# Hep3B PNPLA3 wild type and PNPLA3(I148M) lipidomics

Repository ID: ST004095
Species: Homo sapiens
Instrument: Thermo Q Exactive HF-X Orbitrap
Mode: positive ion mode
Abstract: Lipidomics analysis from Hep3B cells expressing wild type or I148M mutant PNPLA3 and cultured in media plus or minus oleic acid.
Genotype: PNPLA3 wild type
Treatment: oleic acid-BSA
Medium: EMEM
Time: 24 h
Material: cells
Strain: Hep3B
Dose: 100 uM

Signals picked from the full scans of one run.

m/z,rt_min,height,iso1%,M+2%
947.7099,18.69,1.4e6,57,24
847.6978,18.69,7.0e5,-,-
1373.9475,18.70,7.7e5,81,39
963.6835,18.70,5.1e5,70,-
1399.9632,18.72,3.1e6,86,-
369.3512,18.72,2.9e6,28,-
916.7951,18.72,2.8e6,87,-
795.6467,18.72,2.6e6,54,15
1421.9413,18.72,1.6e6,89,-
838.7465,18.72,7.5e5,-,-
811.6212,18.72,7.2e5,68,-
757.6299,18.72,6.4e5,-,-
685.5544,18.72,5.7e5,61,-
968.7697,18.73,5.0e6,69,27
663.5707,18.73,1.1e6,51,-
973.7258,18.73,8.9e5,-,-
888.6550,18.73,8.6e5,30,-
295.2265,18.73,7.9e5,-,-
861.6369,18.73,6.4e5,61,-
214.3933,18.73,5.1e5,-,-
752.6757,18.75,2.1e6,61,18
845.6626,18.75,1.9e6,32,-
966.8115,18.75,1.0e6,-,-
922.7536,18.75,8.1e5,-,-
783.6451,18.75,7.3e5,49,-
277.2159,18.75,6.8e5,-,-
726.6598,18.75,6.0e5,-,-
778.6912,18.78,3.6e6,50,-
871.6781,18.78,3.4e6,33,-
967.8178,18.78,2.3e6,-,-
940.7963,18.78,1.4e6,-,-
1401.9707,18.78,1.3e6,-,-
887.6512,18.78,1.1e6,-,-
521.4560,18.78,6.0e5,-,-
602.5217,18.78,5.7e5,-,-
574.4906,18.78,5.7e5,-,-
1425.9784,18.79,5.3e6,-,-
1447.9562,18.79,2.5e6,98,54
942.8094,18.79,2.2e6,65,34
1519.0355,18.79,5.8e5,93,51
